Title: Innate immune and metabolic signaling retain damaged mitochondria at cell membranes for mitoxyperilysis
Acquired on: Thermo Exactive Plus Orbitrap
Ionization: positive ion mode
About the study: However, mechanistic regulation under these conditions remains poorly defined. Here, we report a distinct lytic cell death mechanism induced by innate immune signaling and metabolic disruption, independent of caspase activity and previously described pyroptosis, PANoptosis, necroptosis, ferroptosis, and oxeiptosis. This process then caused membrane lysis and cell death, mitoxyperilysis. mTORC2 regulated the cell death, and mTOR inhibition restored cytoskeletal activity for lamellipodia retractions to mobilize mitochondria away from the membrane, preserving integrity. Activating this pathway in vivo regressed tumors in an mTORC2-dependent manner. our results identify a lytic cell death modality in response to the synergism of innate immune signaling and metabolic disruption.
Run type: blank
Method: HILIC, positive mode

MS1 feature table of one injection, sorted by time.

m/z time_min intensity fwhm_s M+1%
191.1036 2.19 8.1e4 33 -
226.1797 2.19 8.1e4 52 -
183.1011 2.19 7.5e4 33 -
124.0505 2.31 5.9e5 17 -
125.0856 2.35 7.7e4 19 -
151.0977 2.39 1.3e6 17 -
242.1381 2.39 9.5e4 152 -
193.1447 2.39 8.6e4 17 -
180.1001 2.39 8.6e4 14 -
177.1088 2.43 2.6e5 12 -
215.9780 2.43 2.4e5 14 -
147.0789 2.43 1.7e5 21 -
141.0905 2.43 1.1e5 26 -
216.1239 2.47 1.7e5 52 -
257.1502 2.47 8.3e4 12 -
208.1904 2.51 2.7e5 47 -
90.0628 2.59 7.2e5 38 -
123.0665 2.63 1.4e5 26 -
151.0977 2.67 1.3e6 19 -
233.1502 2.67 1.7e5 9 -
184.1330 2.67 1.6e5 64 -
153.0908 2.67 1.2e5 12 -
109.0646 2.67 1.0e5 38 -
138.0979 2.67 8.8e4 54 -
151.0973 2.71 1.6e6 17 -
112.0628 2.71 1.4e6 12 -
68.0495 2.71 1.4e6 9 -
76.0392 2.71 1.3e6 14 -
74.0599 2.71 1.3e6 26 -
120.0554 2.71 1.2e6 26 -
95.0601 2.71 1.0e6 17 -
124.0766 2.71 1.0e6 12 -
100.0391 2.71 9.8e5 9 -
126.0658 2.71 9.7e5 17 -
115.0500 2.71 8.4e5 14 -
119.0813 2.71 7.3e5 14 -
121.0633 2.71 6.1e5 38 -
99.0915 2.71 6.1e5 45 -
140.0577 2.71 5.9e5 12 -
99.0789 2.71 5.6e5 9 -
100.0503 2.71 4.8e5 38 -
111.0789 2.71 4.7e5 12 -
95.0238 2.71 4.2e5 9 -
86.0836 2.71 2.8e5 45 -
162.0896 2.71 2.8e5 9 -
93.0445 2.71 2.7e5 28 -
111.0551 2.71 2.7e5 33 -
141.0849 2.71 2.6e5 12 -
114.0660 2.71 2.5e5 17 -
123.0426 2.71 1.7e5 24 -
86.0792 2.71 1.6e5 19 -
125.0951 2.71 1.4e5 36 -
141.0654 2.71 1.2e5 12 -
133.0630 2.71 1.2e5 38 -
122.0473 2.71 9.5e4 36 -
99.0507 2.71 7.9e4 31 -
109.0394 2.71 7.7e4 31 -
124.0506 2.74 6.2e5 14 -
139.0020 2.78 1.6e6 10 -
95.0852 2.78 9.1e5 10 -
81.0696 2.78 8.0e5 12 -
109.1009 2.78 6.4e5 17 -
69.0697 2.78 4.1e5 12 -
121.1009 2.78 3.8e5 10 -
135.1163 2.78 3.8e5 10 -
71.0853 2.78 3.3e5 12 -
247.2408 2.78 3.2e5 12 -
97.1009 2.78 3.0e5 14 -
85.1008 2.78 2.9e5 12 -
123.1163 2.78 2.5e5 12 -
149.1319 2.78 2.3e5 17 -
67.0541 2.78 2.2e5 14 -
219.2099 2.78 1.6e5 31 -
111.0437 2.78 1.6e5 21 -
163.1474 2.78 1.6e5 31 -
111.0075 2.78 8.0e4 52 -
91.0540 2.78 7.5e4 40 -
124.0501 2.87 5.5e5 14 -
108.0679 2.87 3.3e5 35 -
83.0364 2.87 1.1e5 31 -
125.0837 2.90 1.3e6 21 -
83.0238 2.90 5.5e5 31 -
96.0554 2.90 5.4e5 40 -
79.0289 2.90 4.2e5 42 -
111.0663 2.90 3.9e5 19 -
96.0680 2.90 3.7e5 35 -
157.0127 2.90 2.9e5 31 -
97.0633 2.90 2.9e5 38 -
84.0442 2.90 2.6e5 19 -
105.0445 2.90 1.2e5 59 -
86.0364 2.90 1.1e5 31 -
118.0649 2.98 8.2e4 17 -
245.1137 2.98 8.1e4 28 -
151.1057 2.98 7.8e4 66 -
155.0700 2.98 7.5e4 38 -
156.0765 3.02 6.5e5 21 -
83.0494 3.02 4.5e5 33 -
66.0339 3.02 2.8e5 31 -
141.0908 3.02 1.2e5 52 -
85.0587 3.02 1.2e5 42 -
